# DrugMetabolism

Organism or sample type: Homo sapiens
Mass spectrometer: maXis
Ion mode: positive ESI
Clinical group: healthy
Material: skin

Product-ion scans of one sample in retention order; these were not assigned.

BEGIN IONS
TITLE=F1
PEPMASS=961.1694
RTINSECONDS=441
117.0925 20
265.1947 7
293.2116 8
302.2167 13
355.0467 7
388.2083 8
389.2377 8
400.2479 9
447.2990 25
505.3296 11
506.8330 7
559.3311 7
563.3850 27
621.4260 25
622.4199 7
649.7997 8
662.4562 8
663.4290 9
677.4994 7
679.4582 29
680.4598 17
737.5091 24
738.5131 13
795.5484 15
797.5535 7
911.6213 17
932.7593 9
958.1877 43
958.6849 71
958.9042 9
959.1879 57
959.4640 13
959.6686 32
961.1661 999
END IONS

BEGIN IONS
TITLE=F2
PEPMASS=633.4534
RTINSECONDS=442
81.0266 225
87.0392 364
99.0768 269
101.0924 145
108.0830 999
115.0725 209
117.0877 735
137.1040 612
157.1199 364
166.1258 591
175.1315 855
176.1369 107
186.1227 220
195.1481 565
195.8028 448
196.1376 216
206.1393 220
214.1411 92
215.1520 505
224.1675 170
233.1743 400
244.1664 348
253.8465 208
259.8503 101
273.1896 240
279.1953 241
291.2169 183
302.2088 153
367.2756 97
389.2523 180
427.3046 93
447.2945 337
505.3334 267
563.3860 117
621.4257 119
622.4219 103
END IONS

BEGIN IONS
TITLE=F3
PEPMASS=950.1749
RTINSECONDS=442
99.0773 429
101.0919 491
117.0885 611
157.1108 194
175.1299 472
186.1227 309
215.1474 391
233.1741 555
244.1639 894
273.1837 604
293.2028 224
302.2112 619
302.7092 369
331.2281 826
360.2505 444
389.2502 470
418.2949 188
447.2983 414
448.2994 203
476.3270 190
505.3358 429
563.3783 869
564.3853 201
619.4116 198
621.4175 999
622.4205 335
679.4612 901
680.4649 380
737.5016 950
738.5012 395
795.5447 685
796.5455 322
853.5798 384
854.5789 301
911.6316 425
946.1454 222
END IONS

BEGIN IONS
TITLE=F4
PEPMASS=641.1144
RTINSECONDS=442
81.0278 249
99.0765 318
100.0801 185
115.0712 370
117.0859 474
157.1025 217
175.1311 479
186.1220 817
197.1162 244
215.1380 197
228.8174 183
233.1758 252
244.1665 266
247.8300 999
267.1728 437
273.1899 234
302.2150 200
325.2061 207
351.2215 200
363.9136 175
380.2452 306
380.7515 291
389.2446 377
390.2529 200
409.2715 318
409.7654 175
438.2915 540
438.7866 183
447.2935 503
467.3112 486
467.8136 183
496.3322 368
505.3390 284
554.3777 306
621.4127 187
639.5159 244
END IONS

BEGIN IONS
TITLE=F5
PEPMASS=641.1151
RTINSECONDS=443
81.0258 496
99.0765 316
101.0956 277
117.0881 999
157.0994 352
157.1190 575
166.1250 421
175.1307 735
186.1242 578
193.7698 439
215.1455 452
228.8165 472
233.1763 341
244.1692 298
247.8295 688
248.1660 329
267.1761 686
273.1884 881
302.2090 550
305.8717 341
342.2172 326
380.2423 439
389.2538 311
409.2629 794
438.2839 419
438.7903 403
447.2905 498
467.3079 673
467.8113 408
495.8233 270
496.3279 462
496.8320 403
505.3333 362
525.3518 293
603.3992 378
639.5110 319
END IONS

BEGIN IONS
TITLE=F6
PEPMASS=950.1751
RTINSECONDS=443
99.0760 488
101.0923 282
115.0712 420
117.0876 853
157.1049 292
175.1321 757
186.1217 433
206.1378 273
215.1415 509
233.1753 526
235.1617 363
244.1671 481
273.1844 849
293.2082 258
302.2122 690
302.7161 268
311.2119 284
331.2255 559
360.2489 342
389.2598 425
418.7910 285
447.2982 452
505.3331 593
563.3757 884
621.4176 838
622.4224 356
679.4610 999
680.4628 347
737.5010 901
738.5073 296
795.5408 940
796.5533 337
853.5854 610
854.5934 332
911.6295 602
912.6254 370
END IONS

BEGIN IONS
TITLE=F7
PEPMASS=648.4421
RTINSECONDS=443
87.0398 78
99.0754 83
108.0826 27
115.0740 24
117.0863 80
175.1285 61
194.7695 24
195.1455 54
204.1539 53
208.0349 23
213.7872 35
232.1117 45
233.1327 30
233.1704 60
244.1659 45
249.0580 24
251.0555 29
253.8314 25
262.1951 36
273.1799 30
291.2151 36
305.8751 40
337.1057 685
338.1047 41
349.2599 24
357.2086 23
379.2425 25
389.2374 23
447.2969 57
505.3277 24
563.3768 48
603.3947 36
621.4182 33
646.7771 27
648.4436 999
END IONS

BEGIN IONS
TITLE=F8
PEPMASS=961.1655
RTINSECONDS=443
99.0793 9
115.0715 22
233.1699 9
244.1707 10
367.2682 7
389.2596 13
420.3396 8
447.2920 29
503.3156 9
505.3382 8
506.3345 9
545.3583 7
563.3707 8
564.3838 19
592.4084 8
621.4191 12
679.4668 12
681.4987 7
737.5076 24
738.5151 8
795.5477 13
796.5519 21
853.5803 10
854.5869 11
893.6144 8
909.6250 9
911.6368 10
932.1112 7
947.8129 7
958.1862 46
958.6948 71
959.1891 48
959.2603 8
959.6567 61
961.1644 999
END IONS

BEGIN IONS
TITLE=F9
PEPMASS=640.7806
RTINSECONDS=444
87.0388 200
99.0755 293
101.0908 202
117.0892 498
155.0759 197
175.1338 322
209.1354 328
215.1457 266
228.8117 309
244.1673 546
247.8303 999
248.1640 264
267.1773 522
273.1846 234
286.8581 202
313.1996 232
325.2161 349
331.2313 232
344.9030 280
371.2424 296
380.7470 282
389.2509 610
409.2687 616
409.7671 336
438.2889 405
438.7860 394
447.2876 426
448.3008 248
467.3055 336
467.8097 456
496.3330 453
505.3365 493
525.8530 320
554.3767 354
563.3843 296
621.4290 208
END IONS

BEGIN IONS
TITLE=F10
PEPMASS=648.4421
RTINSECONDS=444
87.0413 30
99.0771 56
115.0717 71
117.0878 98
137.1044 56
166.1261 80
175.0726 37
175.1322 120
186.1263 64
193.7756 38
194.1091 46
207.0140 27
233.1778 133
234.1080 31
247.0495 29
261.1296 37
290.1502 28
291.2365 42
305.8698 70
325.2177 32
328.1821 77
329.6820 34
337.1056 653
338.1075 106
357.6999 27
385.2195 44
387.2251 34
447.2935 55
467.8135 57
539.2755 30
563.3772 29
621.4238 29
622.4200 32
646.4501 37
648.4420 999
END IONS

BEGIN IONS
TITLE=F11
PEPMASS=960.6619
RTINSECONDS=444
99.0730 6
117.0881 22
186.1207 6
264.1796 6
302.2096 7
331.2177 7
355.2500 6
385.2838 7
389.2537 11
418.2993 8
447.2955 17
448.2953 10
504.3220 6
563.3722 10
604.5167 6
621.4088 9
679.4523 16
680.4506 7
737.5058 9
738.5136 8
795.5461 22
797.5532 8
853.5856 8
854.5904 14
866.1249 6
895.3041 6
905.0557 6
917.4252 7
931.3347 7
958.1860 58
958.6860 83
959.1130 9
960.6641 999
END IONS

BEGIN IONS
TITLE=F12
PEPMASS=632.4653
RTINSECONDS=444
79.0627 89
81.0264 178
87.0394 95
99.0767 276
101.0914 157
108.0828 999
115.0721 328
117.0879 812
137.1049 636
157.1158 188
166.1262 520
175.1306 869
186.1224 278
195.1495 363
195.8036 379
196.1366 164
206.1431 124
215.1473 514
224.1696 135
233.1720 365
243.1553 125
244.1661 276
253.8488 97
260.1836 105
273.1916 177
291.2164 126
302.2068 283
349.2584 91
389.2519 403
447.2912 294
505.3384 307
506.3363 95
563.3774 272
564.3785 130
621.4365 171
632.4638 166
END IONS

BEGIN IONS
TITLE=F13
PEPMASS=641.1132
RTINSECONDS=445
81.0279 209
87.0397 280
99.0771 273
117.0886 429
137.1050 220
157.1208 317
175.1329 443
186.1245 232
215.1456 214
228.8152 388
233.1729 281
244.1685 295
247.8268 999
248.1632 489
267.1757 642
273.1849 423
286.8571 376
305.8776 219
325.2150 270
331.2126 322
342.2199 216
351.2239 427
380.2468 597
389.2527 281
409.2667 523
409.7707 262
438.2872 610
447.2957 338
467.3104 341
467.8105 276
496.3312 276
496.8346 267
505.3343 382
525.3515 331
554.3778 267
639.5118 286
END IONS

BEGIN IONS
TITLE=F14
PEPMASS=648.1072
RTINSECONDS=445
87.0394 46
99.0770 48
100.0817 22
101.0913 45
108.0841 105
115.0721 21
117.0887 47
137.1028 77
166.1273 42
175.0896 32
175.1310 60
186.1238 35
193.7720 24
195.1429 21
213.1168 21
213.7805 30
215.1451 40
232.1113 34
233.1726 45
233.7972 21
244.1639 29
247.0507 28
291.2211 29
309.2199 21
328.6881 32
331.2337 24
337.1053 539
338.1058 88
388.2393 21
437.2813 24
467.3199 25
525.3545 31
563.3672 33
621.4240 24
648.1074 999
END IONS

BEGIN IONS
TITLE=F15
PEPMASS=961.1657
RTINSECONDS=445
117.0891 10
159.1429 7
175.1345 6
273.1927 5
302.2262 9
329.0633 5
331.7354 6
389.2492 15
447.2968 10
503.3176 9
505.3417 8
506.3357 8
507.3347 7
564.3726 7
621.4374 13
622.4172 5
679.4581 9
737.5034 22
794.5204 7
795.5423 16
831.9142 6
835.6108 5
840.8838 6
853.5840 8
854.5960 10
855.5963 7
893.5970 7
909.6090 6
911.6265 9
912.6333 9
958.1839 61
958.6865 60
958.8752 6
959.1848 49
961.1647 999
END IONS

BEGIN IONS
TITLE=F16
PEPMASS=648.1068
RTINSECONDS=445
99.0772 29
108.0831 47
115.0725 54
117.0889 46
137.1027 34
166.1273 23
174.0693 32
175.1307 77
186.1157 18
194.1039 29
194.7720 17
213.1158 27
232.7993 32
233.1740 45
251.0650 18
273.1891 40
291.2139 27
302.2039 20
305.8691 17
337.1045 417
338.1078 58
380.2471 24
386.7210 17
389.2457 20
409.2673 19
416.2484 24
438.2934 28
438.7888 17
447.3005 22
505.3359 17
561.3643 18
563.3788 24
640.7806 19
644.9518 19
648.1080 999
END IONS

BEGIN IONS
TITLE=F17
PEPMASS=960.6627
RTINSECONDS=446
159.0825 5
159.1373 5
186.1160 6
215.1516 7
330.7074 5
447.2953 24
503.3153 5
505.3401 20
506.3358 10
563.3770 10
621.4102 14
622.4197 7
633.3621 5
679.4620 10
681.4738 6
737.4879 13
738.5095 9
793.5385 6
795.5438 14
796.5488 8
872.7162 7
882.5270 6
889.7031 6
957.6616 6
958.1898 45
958.6876 41
959.0126 7
960.6649 999
END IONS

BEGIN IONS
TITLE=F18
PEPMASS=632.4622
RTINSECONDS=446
81.0264 319
87.0392 283
99.0762 526
100.0805 138
101.0913 237
108.0828 999
115.0715 337
117.0884 867
137.1047 823
157.1071 157
157.1223 198
166.1253 630
175.1316 771
186.1235 398
195.1488 358
195.8028 244
196.1387 281
215.1488 508
224.1723 205
233.1738 642
234.8305 147
244.1668 210
273.1853 336
291.2123 303
302.2058 226
313.1962 142
317.8926 195
389.2541 472
429.2890 178
447.2953 367
456.3152 184
483.3618 134
505.3336 593
563.3832 333
621.4158 286
632.4709 160
END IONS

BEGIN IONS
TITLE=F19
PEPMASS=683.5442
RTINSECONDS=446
101.0880 30
101.1194 23
103.0739 26
159.1376 26
160.1395 27
162.1180 23
222.1282 22
251.0614 41
273.1845 28
279.0616 22
286.8585 22
296.1732 22
327.1644 26
337.0940 79
338.1039 143
339.0969 22
365.1332 208
366.1375 213
371.2081 26
387.1707 25
404.1959 28
424.1996 22
425.2965 27
434.2263 24
552.3232 23
647.4326 27
659.7512 22
665.0750 28
672.4465 25
680.4501 65
680.5447 23
680.5906 23
681.4520 28
681.4899 27
681.8047 24
683.5417 999
END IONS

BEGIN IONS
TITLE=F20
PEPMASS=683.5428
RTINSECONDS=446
120.0331 33
132.1046 27
144.9556 23
153.0900 35
157.0993 26
172.0913 30
175.1303 24
178.1089 24
207.1145 34
233.0419 25
233.1785 36
236.1746 27
247.0637 27
280.1230 29
288.1176 27
291.1761 23
296.2108 23
311.1092 33
337.1057 215
338.1141 86
365.1361 304
366.1404 204
366.1947 23
469.7357 24
496.3453 23
562.3848 24
634.3885 30
654.5533 27
680.4308 28
680.4582 39
680.6648 24
680.7000 23
681.4539 29
681.6135 27
681.9146 32
683.5445 999
END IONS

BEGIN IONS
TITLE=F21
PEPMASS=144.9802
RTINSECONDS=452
121.9637 999
123.9627 56
131.9586 157
144.9807 332
END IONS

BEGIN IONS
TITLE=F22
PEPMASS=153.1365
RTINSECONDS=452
81.9267 24
96.9339 16
102.9413 37
112.1103 38
113.0662 39
113.9615 43
115.9629 23
117.9324 18
118.9445 33
120.9517 19
126.9561 28
129.9805 27
140.9514 26
148.9531 26
153.1362 999
END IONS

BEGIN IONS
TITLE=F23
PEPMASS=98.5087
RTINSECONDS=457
87.0006 999
87.9985 96
88.9457 87
90.9449 134
96.0063 712
END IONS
